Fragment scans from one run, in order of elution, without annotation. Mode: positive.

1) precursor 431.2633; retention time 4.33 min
227.1272 999
189.1118 549
125.0960 425
123.1168 424
245.1377 356
187.1326 304
133.1010 207
413.2505 188
243.1586 186
171.1012 158
151.1112 91
107.0859 84
109.1014 72
111.0806 58
401.0872 51
153.0910 49
135.0802 48
143.1066 41

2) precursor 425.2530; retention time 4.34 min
425.2525 999
125.0960 555
107.0858 317
227.1277 295
121.1013 271
163.1114 269
145.1008 246
109.0652 238
153.0908 221
189.1116 221
123.0804 217
119.0853 212
209.1167 210
109.1013 209
135.1167 208
137.0962 191
153.1269 127
155.1065 120

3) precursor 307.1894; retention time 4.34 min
191.1063 999
307.1876 728
289.1793 531
261.1845 263
207.1011 236
243.1737 200
205.1220 138
177.0905 131
111.0807 126
179.1064 114
271.1687 114
157.0856 96
163.1115 93
139.0752 90
107.0858 87
121.0649 79
123.0806 69
107.0492 66

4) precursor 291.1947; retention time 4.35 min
291.1945 999
273.1856 828
245.1895 704
149.0596 499
109.1012 284
175.1113 271
193.1222 260
119.0854 245
107.0856 244
121.1012 232
163.1112 231
133.1011 208
151.1116 205
147.0803 200
145.1012 198
137.0958 197
105.0702 178
149.0961 172

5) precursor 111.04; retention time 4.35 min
111.0806 999
111.0443 565
111.0918 151

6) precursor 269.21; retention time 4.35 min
121.1012 999
113.0962 770
107.0858 640
135.1172 618
109.1013 568
205.1953 503
233.1899 241
133.1012 235
123.1167 235
251.1996 183
135.0801 168
149.1324 165
165.1272 155
153.1263 150
137.0956 146
191.1789 135
119.0855 128
163.1111 128

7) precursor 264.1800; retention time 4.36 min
228.2316 999
145.0856 208
173.0802 94
249.7757 56
185.2106 55
238.0600 49
196.9648 48

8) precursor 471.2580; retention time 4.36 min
227.1273 999
163.1115 336
125.0960 226
245.1375 203
189.1120 198
135.1166 138
107.0856 100
145.1008 85
453.2477 69
181.1219 62
121.1011 61
109.1014 55
171.1013 50
283.1535 45
209.1171 44

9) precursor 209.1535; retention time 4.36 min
209.1532 999
191.1428 888
107.0857 452
173.1322 347
133.1011 338
123.0806 331
121.1012 261
151.1115 247
149.1325 242
131.0854 241
153.0905 220
149.0594 218
149.0956 193
135.1166 191
109.1013 183
121.0648 181
163.1118 170
145.1012 159

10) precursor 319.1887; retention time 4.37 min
319.1874 999
301.1803 165
283.1701 99
231.1008 92
257.1895 56
203.1047 53
205.0858 49
221.1172 47
107.0860 29
149.0959 28
123.0804 27
301.2132 26
201.1272 25
149.0598 23
147.1164 23
135.0805 22
109.1015 19
163.1113 18

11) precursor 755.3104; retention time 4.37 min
635.2654 999
695.2874 774
575.2456 725
515.2238 408
253.1580 383
455.2026 258
313.1793 157
395.1827 150
755.3090 135
195.1167 121
169.1008 70
167.0852 67
155.0856 64
129.0697 63
117.0699 62
335.1619 52

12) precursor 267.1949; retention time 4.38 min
249.1845 999
267.1948 588
105.0337 476
163.0750 369
123.0804 236
109.0650 200
107.0857 185
137.0958 182
121.1012 163
209.0594 163
147.1167 133
133.1010 125
109.1013 116
119.0855 97
135.1163 83
111.0807 77
105.0702 72
165.1271 67

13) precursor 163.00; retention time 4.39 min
139.9820 999
105.0338 377
116.9663 253

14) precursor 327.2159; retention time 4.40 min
291.1952 999
245.1898 566
263.2002 566
273.1837 564
111.0807 441
137.0958 383
193.1217 381
109.1013 358
125.0960 349
119.0857 333
107.0858 293
327.2129 291
133.1012 275
135.1168 272
121.1012 231
179.1060 230
105.0701 223
227.1800 211

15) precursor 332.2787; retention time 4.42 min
279.2311 999
113.0962 614
109.1014 459
261.2207 325
135.1167 324
133.1011 314
121.1012 259
123.1169 227
149.1323 227
107.0858 222
125.0962 202
153.1272 156
243.2107 148
137.1325 123
149.0599 122
161.1323 115
139.1114 101
167.1066 100

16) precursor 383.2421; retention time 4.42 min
291.1946 999
109.1013 775
207.1374 662
383.2415 483
107.0856 456
137.0960 412
163.1118 408
125.0960 391
119.0857 387
133.1011 357
165.0907 320
111.0808 292
211.0939 283
149.0964 280
121.1012 277
145.1015 269
135.1168 265
193.1222 263

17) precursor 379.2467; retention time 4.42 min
379.2465 999
209.1164 605
153.0910 349
125.0957 320
107.0856 289
135.0804 263
109.0648 263
121.1009 259
147.1167 256
109.1013 247
149.0955 208
167.1057 203
361.2339 201
123.0801 195
133.1010 194
105.0699 185
127.1112 125
135.1165 124

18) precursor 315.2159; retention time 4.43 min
121.1012 999
109.1013 793
251.2003 701
233.1896 588
107.0858 506
279.1949 495
135.1167 486
139.1116 475
205.1949 461
149.0596 456
123.1168 425
113.0964 370
125.0961 307
261.1849 287
167.1066 285
149.1326 279
279.2310 257
149.0952 250

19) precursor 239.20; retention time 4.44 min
211.2053 999
109.1013 454
203.1790 305
105.0337 288
123.1169 249
123.0804 242
133.1011 187
163.0752 173
121.1012 163
147.1163 162
221.1899 154
137.1321 152
119.0856 145
137.0957 124
107.0858 100
105.0700 99
111.1169 90
221.1529 89

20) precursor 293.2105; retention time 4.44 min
275.1998 999
149.0959 776
151.1116 714
293.2102 682
107.0858 619
163.1115 555
107.0494 519
133.1011 477
147.1165 418
109.1013 412
119.0855 395
121.1011 377
105.0701 351
145.1008 297
125.0961 291
177.1274 289
137.0957 284
229.1945 282

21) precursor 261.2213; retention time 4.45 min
261.2209 999
243.2105 432
163.1115 383
121.1013 174
147.1166 145
135.1167 134
149.0230 131
161.1320 127
149.1323 112
177.1272 109
159.1166 108
107.0857 105
175.1477 100
133.1012 100
145.1009 94
109.1015 86
191.1425 83
173.1324 81

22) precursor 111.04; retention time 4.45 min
111.0806 999
111.0443 599

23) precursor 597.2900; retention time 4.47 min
597.2857 999
409.1814 463
423.1974 456
211.0938 276
197.0782 229
437.2130 167
579.3515 124
227.1272 112
213.1119 103
353.2292 80
183.0626 62
439.2285 53
189.1117 45
409.2637 42
125.0960 39
479.2607 34
561.3396 28
199.0964 19

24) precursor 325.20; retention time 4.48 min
193.1220 999
125.0960 490
289.1792 475
163.1113 444
261.1841 406
325.1977 378
107.0859 374
121.1013 366
109.1015 336
191.1065 317
155.1062 304
151.1119 293
179.1063 290
137.0958 288
149.0963 287
307.1894 257
279.1956 256
189.1120 256

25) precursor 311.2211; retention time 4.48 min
275.2000 999
109.1014 744
293.2099 632
121.1013 538
133.1011 532
135.1167 498
167.1066 496
107.0858 473
265.2159 417
155.1064 412
163.1113 406
159.1165 397
247.2053 372
257.1898 363
139.1117 363
137.0960 359
229.1951 349
111.0807 344

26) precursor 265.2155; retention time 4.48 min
123.1169 999
265.2157 912
109.1014 651
173.1323 308
135.1167 247
121.1013 230
107.0857 220
149.1323 193
137.1322 171
247.2053 148
131.0857 141
159.1168 138
149.0963 130
177.1273 116
145.1008 108
209.1525 107
163.1114 105
133.1009 104

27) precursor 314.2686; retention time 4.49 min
127.1118 999
135.1168 691
279.2315 681
109.1013 597
121.1014 542
261.2213 487
149.1325 449
233.2262 401
163.1118 373
107.0857 330
243.2104 276
261.1861 227
111.0807 219
279.1953 215
137.1321 205
123.1167 191
147.1169 176
133.1011 151

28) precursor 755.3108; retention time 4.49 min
635.2661 999
575.2452 777
695.2874 736
515.2245 521
253.1582 339
455.2032 261
755.3005 176
195.1167 166
395.1819 165
313.1797 159
335.1617 72
169.1007 63
131.0853 49
129.0699 43
117.0701 43

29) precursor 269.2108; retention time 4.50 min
121.1012 999
135.1166 647
107.0858 597
109.1014 541
205.1949 534
159.1166 472
149.1324 455
123.1169 419
133.1011 406
215.1790 377
233.1903 329
111.0807 220
131.0856 211
251.1992 183
149.0959 182
135.0802 166
147.1169 154
151.1115 151

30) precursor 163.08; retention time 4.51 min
139.9820 999
105.0337 436
116.9663 217

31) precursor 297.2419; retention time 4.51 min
135.1166 999
109.1014 955
121.1012 898
149.1323 728
279.2310 619
127.1116 608
107.0857 605
261.2205 520
233.2256 513
123.1170 429
163.1116 416
111.0806 388
243.2095 282
137.1323 257
147.1164 232
133.1011 229
159.1164 205
163.1476 202

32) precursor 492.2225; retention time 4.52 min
149.0596 999
105.0337 139
193.0857 137
163.0752 125
149.0233 89
117.0911 66

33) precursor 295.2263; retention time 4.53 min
277.2156 999
151.1115 909
109.1014 650
133.1011 534
135.1167 455
107.0858 449
121.1012 375
137.0960 357
125.0961 287
119.0856 283
147.1166 274
149.1324 262
259.2050 239
105.0700 225
179.1066 216
163.1116 193
161.1323 183
295.2260 182

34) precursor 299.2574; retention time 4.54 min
125.0961 999
109.1013 844
111.1170 753
107.0858 697
245.2259 688
133.1010 627
161.1321 601
123.1167 585
121.1011 541
141.1272 520
147.1166 484
235.1688 461
189.1118 423
135.1164 406
149.1323 400
175.1477 393
263.2361 380
119.0854 377

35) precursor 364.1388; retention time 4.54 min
149.0595 999
105.0337 553
181.0492 381

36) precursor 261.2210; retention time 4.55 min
261.2207 999
243.2102 490
149.0959 469
121.1013 241
161.1323 230
135.1169 194
147.1165 168
133.1011 166
163.1114 164
145.1009 137
177.1271 119
119.0857 109
191.1429 108
107.0858 103
173.1323 96
149.0229 94
109.1013 87
131.0855 87

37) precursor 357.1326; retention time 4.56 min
149.0595 999
191.0699 749
105.0337 223
147.0438 174
119.0492 40

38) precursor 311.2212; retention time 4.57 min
293.2105 999
275.2002 907
109.1013 554
107.0858 508
121.1013 418
247.2048 403
125.0961 398
133.1010 351
135.1167 339
163.1117 336
223.2056 335
111.0807 328
149.0958 310
119.0857 306
137.0957 270
147.1166 262
139.0752 259
209.1169 252

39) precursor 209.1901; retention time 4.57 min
191.1791 999
135.1167 940
209.1896 924
121.1011 841
109.1014 809
107.0859 745
149.1322 509
151.1116 455
133.1011 429
123.0805 400
191.1430 304
173.1323 299
191.1067 269
131.0850 259
153.0908 247
125.0960 227
119.0856 197
111.0809 196

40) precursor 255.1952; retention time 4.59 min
123.0806 999
121.1014 621
237.1844 459
109.1015 394
107.0857 347
195.1380 289
135.1167 258
191.1791 245
209.1891 231
219.1741 227
123.1170 199
201.1636 186
127.1117 165
119.0856 152
111.0805 97
177.1640 89
139.0750 87
139.1118 83

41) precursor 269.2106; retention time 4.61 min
141.1272 999
251.2000 679
135.0804 608
121.1012 429
107.0858 411
233.1901 392
215.1792 390
123.1170 383
109.1016 347
135.1167 328
121.0649 284
149.0957 235
133.1012 202
191.1794 193
159.1164 187
153.0908 173
119.0856 165
117.0699 160

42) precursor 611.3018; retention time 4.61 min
611.3008 999
423.1971 499
211.0937 307
437.2136 271
227.1273 129
197.0781 128
213.1118 63
125.0962 35
189.1115 33
401.2149 24
249.1088 22

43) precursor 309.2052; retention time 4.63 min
309.2050 999
291.1946 739
193.1220 283
179.1062 157
123.0805 152
245.1895 145
273.1839 139
151.0751 136
263.2001 128
107.0856 107
109.1012 100
133.1012 98
151.1115 96
119.0857 95
137.0959 94
139.0751 92
165.0907 92
161.0958 90

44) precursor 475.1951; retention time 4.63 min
163.0750 999
149.0594 641
105.0337 400
149.0231 381
429.3349 265
415.1845 234
355.1641 96
161.0354 90
475.1991 80
411.3262 69
240.2318 57
193.0858 50
125.0962 44

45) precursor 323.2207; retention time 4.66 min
207.1375 999
323.2197 806
277.2155 557
125.0961 518
305.2102 491
153.0907 442
153.1270 430
121.1012 429
259.2036 401
137.0958 388
109.1013 374
107.0858 335
287.1999 318
161.0960 312
119.0855 291
147.1162 288
133.1011 273
123.0802 271

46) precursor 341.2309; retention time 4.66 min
109.1012 999
135.1167 906
123.0804 798
149.0597 743
277.2158 733
305.2103 555
295.2267 547
125.0958 541
107.0857 529
121.1012 525
137.0959 517
151.0751 416
199.1319 387
153.0905 384
119.0855 378
287.1996 336
105.0336 313
141.0911 309

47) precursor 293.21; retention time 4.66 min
293.2109 999
151.1115 762
275.2003 513
149.0958 383
247.2049 331
163.1113 327
121.1012 305
107.0857 230
165.1271 224
109.1014 208
119.0857 206
177.1279 205
133.1011 195
159.1163 193
105.0701 168
135.1166 167
135.0804 166
131.0854 163

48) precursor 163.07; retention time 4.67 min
139.9819 999
105.0337 537
116.9662 265

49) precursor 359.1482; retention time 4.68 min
179.0699 999
163.0751 823
121.0284 799
105.0337 601

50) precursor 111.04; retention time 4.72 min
111.0805 999
111.0443 645
111.0920 167
111.4047 30

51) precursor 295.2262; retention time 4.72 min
277.2156 999
295.2261 919
165.1271 600
113.0962 283
151.1116 279
109.1013 199
107.0857 190
133.1011 168
121.1012 142
147.1165 139
125.0961 139
259.2049 133
105.0701 126
119.0855 106
135.1167 104
161.1322 101
179.1425 101
149.0959 95

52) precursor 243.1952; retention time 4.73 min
109.1014 999
123.1169 821
189.1635 672
133.1008 496
121.1012 424
107.0858 400
179.1790 310
147.1165 255
119.0857 254
135.1165 211
161.1323 208
197.1899 206
105.0701 203
243.1920 175
125.0960 169
174.9687 168
207.1742 167
159.1165 152

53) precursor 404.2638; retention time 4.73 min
189.1118 999
369.2266 890
125.0961 463
227.1272 315
171.1012 260
387.2374 155
143.1063 125
153.0908 98
107.0858 96
245.1382 55
135.0803 47
295.1896 46
277.1797 45
163.0751 44
109.1014 43

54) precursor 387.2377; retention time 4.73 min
125.0960 999
189.1118 790
107.0857 242
171.1010 230
153.0910 212
227.1275 209
369.2251 181
149.0232 159
105.0338 134
163.0752 134
207.0645 108
313.1970 100
143.1069 97
135.0803 91
109.1014 76
121.1010 58
149.0599 56
341.2292 52

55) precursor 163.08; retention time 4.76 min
105.0337 999
139.9819 676
116.9663 123

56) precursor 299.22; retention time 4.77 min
281.2106 999
263.2001 747
151.1115 281
105.0337 168
163.0751 163
109.1013 117
137.0959 107
133.1010 63
119.0855 60
165.1271 60
155.1064 57
125.0960 56
147.1166 55
245.1901 50
121.1014 50
107.0857 49

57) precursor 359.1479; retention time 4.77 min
179.0699 999
163.0750 899
121.0284 834
105.0337 659

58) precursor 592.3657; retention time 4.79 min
137.0595 999
227.1278 350
138.0629 317
189.1115 297
205.0497 296
175.0749 224
247.0588 220
203.1067 212
189.0904 191
125.0958 184
151.0748 171
206.0525 158
248.0622 148
245.1373 131
204.1095 125
176.0787 115
190.0945 95
152.0781 45

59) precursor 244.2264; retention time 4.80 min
227.2001 999
226.2162 331
109.1014 230
244.2269 201
183.1740 134
123.1168 62

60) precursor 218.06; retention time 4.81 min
105.0337 999
197.0118 528
215.0222 180
179.0011 119

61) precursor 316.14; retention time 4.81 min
149.0595 999
150.0628 998
105.0337 232
106.0370 150

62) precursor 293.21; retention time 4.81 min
137.0959 999
293.2105 546
151.1115 544
275.2000 285
163.1117 187
149.0959 179
107.0856 176
105.0701 140
177.1269 136
109.1012 134
123.0806 130
133.1012 130
109.0650 125
121.1012 116
165.1268 115
119.0853 113
145.1007 112
135.0801 105

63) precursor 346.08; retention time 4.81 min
105.0337 999
149.0595 539
247.0076 275
291.0338 181
273.0233 167
220.9919 119

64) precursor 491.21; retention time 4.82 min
149.0594 999
105.0337 839
475.1053 759
334.0954 563
371.0793 298
267.0533 125
197.0117 117
476.1086 102
345.0636 53
150.0628 50
273.0769 46

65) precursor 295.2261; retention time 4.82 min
179.1427 999
295.2259 652
277.2157 532
133.1010 321
109.1014 294
107.0857 279
127.1117 277
147.1165 264
119.0856 236
151.1118 225
105.0702 215
121.1013 212
165.1273 201
231.2101 190
135.1166 173
125.0965 152
111.0806 131
149.1320 126

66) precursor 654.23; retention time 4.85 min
338.1073 999
339.1099 984
337.1039 580
340.1125 533

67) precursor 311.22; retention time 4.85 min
155.1064 999
293.2107 629
137.0958 620
275.1998 470
109.1014 402
151.1115 390
133.1010 355
119.0855 285
123.0802 262
137.0595 207
121.1011 204
107.0857 192
109.0650 182
159.1164 174
177.1274 173
247.2049 170
131.0851 154
135.1167 144

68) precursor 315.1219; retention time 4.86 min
149.0595 999
150.0628 910
151.0649 695
105.0337 270
106.0370 178
107.0397 61

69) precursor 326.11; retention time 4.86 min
149.0595 999
105.0337 717
303.0706 68
311.0756 68

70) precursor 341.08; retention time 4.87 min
105.0337 999
149.0595 815
281.0302 237
237.0044 148
263.0196 147
210.9886 80
148.9887 71
218.9941 69

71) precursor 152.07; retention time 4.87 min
152.0675 999
108.0413 230
106.0371 221
107.0396 89
105.0337 62

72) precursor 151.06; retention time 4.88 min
107.0395 999
105.0338 756
106.0371 552

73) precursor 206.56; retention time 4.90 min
105.0338 999
197.0118 536
179.0013 138

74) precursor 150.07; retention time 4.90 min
106.0371 999
105.0337 295

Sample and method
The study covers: Homo sapiens, Felis catus
MS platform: qExactive
Sample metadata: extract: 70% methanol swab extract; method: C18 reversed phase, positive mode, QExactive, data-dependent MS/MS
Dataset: Fermentation Festival Samples GNPS
